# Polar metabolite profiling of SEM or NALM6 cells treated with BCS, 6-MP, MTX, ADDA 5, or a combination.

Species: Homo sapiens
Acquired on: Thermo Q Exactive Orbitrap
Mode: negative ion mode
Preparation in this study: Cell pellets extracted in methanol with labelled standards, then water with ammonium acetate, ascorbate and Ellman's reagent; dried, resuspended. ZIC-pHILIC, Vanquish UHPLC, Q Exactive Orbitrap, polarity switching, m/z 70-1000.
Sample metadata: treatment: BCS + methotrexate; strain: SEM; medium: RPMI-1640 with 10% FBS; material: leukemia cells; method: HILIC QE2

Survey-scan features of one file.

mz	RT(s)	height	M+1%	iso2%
150.032	98	4.1e5	-	-
166.063	98	4.0e5	-	-
88.004	98	4.0e5	-	-
94.005	98	3.8e5	-	-
179.059	98	3.7e5	-	-
105.047	98	3.5e5	-	-
112.017	98	3.4e5	-	-
189.079	98	3.3e5	-	-
111.058	98	3.2e5	-	-
153.032	98	3.2e5	-	-
93.009	98	3.2e5	-	-
141.032	98	3.2e5	-	-
151.053	98	3.2e5	-	-
138.069	98	3.2e5	-	-
120.022	98	3.2e5	-	-
161.048	98	3.1e5	-	-
108.058	98	3.1e5	-	-
127.053	98	3.0e5	-	-
112.053	98	2.9e5	-	-
98.036	98	2.9e5	-	-
191.059	98	2.7e5	-	-
178.063	98	2.6e5	-	-
177.079	98	2.6e5	-	-
160.053	98	2.6e5	-	-
94.030	98	2.6e5	-	-
155.048	98	2.6e5	-	-
126.021	98	2.5e5	-	-
112.042	98	2.4e5	-	-
149.037	98	2.4e5	-	-
146.037	98	2.4e5	-	-
137.048	98	2.3e5	-	-
135.069	98	2.3e5	-	-
115.053	98	2.3e5	-	-
154.063	98	2.3e5	-	-
151.064	98	2.3e5	-	-
193.074	98	2.3e5	-	-
72.993	98	2.3e5	-	-
100.004	98	2.2e5	-	-
168.043	98	2.2e5	-	-
113.001	98	2.2e5	-	-
135.021	98	2.2e5	-	-
165.043	98	2.1e5	-	-
127.016	98	2.1e5	-	-
182.058	98	2.1e5	-	-
176.048	98	2.0e5	-	-
112.006	98	2.0e5	-	-
202.074	98	2.0e5	-	-
205.074	98	2.0e5	-	-
162.032	98	2.0e5	-	-
102.020	98	2.0e5	-	-
177.043	98	2.0e5	-	-
76.988	100	2.0e5	-	-
747.521	104	2.4e5	-	-
885.554	106	2.5e6	52	21
788.549	106	1.3e6	47	13
883.539	106	3.9e5	61	-
810.533	106	2.4e5	48	-
760.518	106	2.4e5	44	-
786.533	106	2.2e5	46	-
836.550	106	2.2e5	45	-
834.532	106	2.1e5	65	-
654.305	107	1.0e6	27	5
484.306	107	5.5e5	29	3
312.291	107	3.3e5	23	-
284.260	107	2.5e5	19	-
73.017	109	3.6e5	-	-
117.021	110	2.2e5	-	-
279.160	112	3.4e5	-	-
276.988	113	2.6e6	13	8
275.979	113	2.3e6	-	-
265.029	113	2.1e6	12	-
180.014	113	2.1e6	8	-
260.992	113	2.0e6	12	10
374.246	113	1.6e6	22	-
820.574	113	1.4e6	47	-
259.984	113	1.4e6	-	-
454.969	113	1.2e6	18	-
224.003	113	1.2e6	-	-
265.148	113	1.1e6	-	-
168.967	113	1.1e6	-	-
766.544	113	8.0e5	47	-
447.135	113	7.4e5	20	-
846.592	113	6.8e5	45	-
305.019	113	6.6e5	-	-
792.542	113	6.3e5	-	-
179.018	113	6.1e5	-	-
868.575	113	5.7e5	57	-
325.184	113	5.7e5	14	-
870.589	113	5.3e5	-	-
94.753	113	5.2e5	-	-
337.013	113	4.9e5	-	-
227.202	113	4.9e5	-	-
334.002	113	4.9e5	-	-
763.565	113	4.8e5	-	-
842.560	113	4.8e5	-	-
151.982	113	4.7e5	-	-
420.033	113	4.5e5	29	-
311.169	113	4.5e5	16	-
290.990	113	4.5e5	-	-
818.558	113	4.3e5	-	-
